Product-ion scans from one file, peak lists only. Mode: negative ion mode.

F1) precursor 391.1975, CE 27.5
Very strong (>60%) at m/z 59.014.
Weak (<5%) at m/z 61.988.

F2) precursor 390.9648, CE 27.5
Very strong (>60%) at m/z 217.003; 59.014.
Medium (5-25%) at m/z 174.992; 61.988.
Weak (<5%) at m/z 218.007; 69.890; 122.894; 186.897; 214.880; 132.982; 99.926; 124.891.

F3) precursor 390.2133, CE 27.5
Very strong (>60%) at m/z 61.988.

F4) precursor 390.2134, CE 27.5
Very strong (>60%) at m/z 61.988.

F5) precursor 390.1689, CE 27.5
Very strong (>60%) at m/z 61.988.
Weak (<5%) at m/z 59.014.

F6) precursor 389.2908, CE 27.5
Very strong (>60%) at m/z 59.014.
Weak (<5%) at m/z 98.207.

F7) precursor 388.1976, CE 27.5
Very strong (>60%) at m/z 61.988.

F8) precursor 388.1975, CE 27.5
Very strong (>60%) at m/z 61.988.

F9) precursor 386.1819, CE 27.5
Very strong (>60%) at m/z 61.988.
Weak (<5%) at m/z 69.308.

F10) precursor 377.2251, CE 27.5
Very strong (>60%) at m/z 341.248.
Medium (5-25%) at m/z 122.037; 342.253; 61.988; 323.945; 161.914; 116.033; 86.882.

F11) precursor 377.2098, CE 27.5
Very strong (>60%) at m/z 59.014; 61.988; 85.030.
Strong (25-60%) at m/z 80.965; 292.984; 75.913; 253.916; 156.095.

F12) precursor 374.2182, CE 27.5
Very strong (>60%) at m/z 61.988.
Weak (<5%) at m/z 69.584; 98.201; 69.580.

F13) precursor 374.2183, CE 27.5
Very strong (>60%) at m/z 61.988.

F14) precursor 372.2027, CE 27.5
Very strong (>60%) at m/z 61.988.

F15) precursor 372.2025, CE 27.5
Very strong (>60%) at m/z 61.988.
Weak (<5%) at m/z 83.014.

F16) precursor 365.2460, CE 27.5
Very strong (>60%) at m/z 61.988.
Strong (25-60%) at m/z 59.014.
Medium (5-25%) at m/z 212.896; 156.911; 276.702; 171.175; 64.040; 101.120; 164.877.

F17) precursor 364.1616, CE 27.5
Very strong (>60%) at m/z 61.988; 59.014; 304.166.
Medium (5-25%) at m/z 219.070; 303.166; 220.070; 302.164; 60.017; 61.018; 218.075.

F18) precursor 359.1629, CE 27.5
Very strong (>60%) at m/z 59.014; 199.097.
Strong (25-60%) at m/z 139.821; 61.988; 117.072.

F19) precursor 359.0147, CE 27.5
Very strong (>60%) at m/z 217.003; 59.014.
Strong (25-60%) at m/z 201.026.
Medium (5-25%) at m/z 359.016; 174.993; 317.006; 156.999; 61.988; 274.996.
Weak (<5%) at m/z 114.989; 218.005; 318.006; 299.010; 217.038; 72.993; 157.036; 132.982; 159.015.

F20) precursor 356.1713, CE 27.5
Very strong (>60%) at m/z 61.988.

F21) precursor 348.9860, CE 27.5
Very strong (>60%) at m/z 61.988; 206.974.
Medium (5-25%) at m/z 207.975.

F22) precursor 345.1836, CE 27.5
Very strong (>60%) at m/z 291.197; 309.206.
Medium (5-25%) at m/z 307.190; 71.083; 165.128; 247.206; 61.988; 310.210; 59.013; 292.199; 134.895; 62.007; 87.070.

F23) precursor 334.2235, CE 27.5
Very strong (>60%) at m/z 61.988.
Weak (<5%) at m/z 98.199; 54.412; 57.017; 56.725; 68.246.

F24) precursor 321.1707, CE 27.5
Very strong (>60%) at m/z 59.014.

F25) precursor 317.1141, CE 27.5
Very strong (>60%) at m/z 167.059; 106.066; 317.113.
Strong (25-60%) at m/z 273.124; 230.118; 255.114; 152.035.
Medium (5-25%) at m/z 96.960; 166.051; 201.079; 138.056; 140.072; 299.104; 186.129; 150.056; 274.105; 215.095; 59.014; 240.090; 226.075.
Weak (<5%) at m/z 225.066; 116.928; 256.117; 132.046; 116.051; 134.061; 107.070; 168.062.

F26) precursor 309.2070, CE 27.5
Very strong (>60%) at m/z 291.196; 309.204.
Strong (25-60%) at m/z 209.118; 59.014; 111.082.
Medium (5-25%) at m/z 195.139; 181.123; 209.154; 165.128; 152.084; 151.113; 71.014; 179.108; 151.076; 197.118; 273.187; 247.206; 61.988; 167.108; 151.040; 211.134; 97.066; 95.050; 292.202; 113.097; 96.960; 183.139; 57.035.

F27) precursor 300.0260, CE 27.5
Very strong (>60%) at m/z 300.027; 271.025.
Strong (25-60%) at m/z 255.030.
Medium (5-25%) at m/z 243.030; 227.035; 272.029; 151.004.
Weak (<5%) at m/z 199.040; 148.017; 107.014; 108.022; 163.004; 215.035; 226.027; 254.022; 211.040; 178.999; 65.003; 256.033; 135.009.

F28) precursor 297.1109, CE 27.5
Very strong (>60%) at m/z 96.960.
Strong (25-60%) at m/z 59.014.
Medium (5-25%) at m/z 135.030; 79.957; 179.071.

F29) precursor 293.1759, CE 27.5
Very strong (>60%) at m/z 221.154; 236.105.
Strong (25-60%) at m/z 220.147.
Medium (5-25%) at m/z 293.176; 71.014; 192.115; 222.158; 205.123; 177.092.
Weak (<5%) at m/z 237.109.

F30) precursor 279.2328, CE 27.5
Very strong (>60%) at m/z 279.233.
Weak (<5%) at m/z 59.014.

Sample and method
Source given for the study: Begonia cucullata
Acquired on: Q Exactive
Dataset: Reference metabolome of Begonia cucullata, several tissues, redundant spectra removed
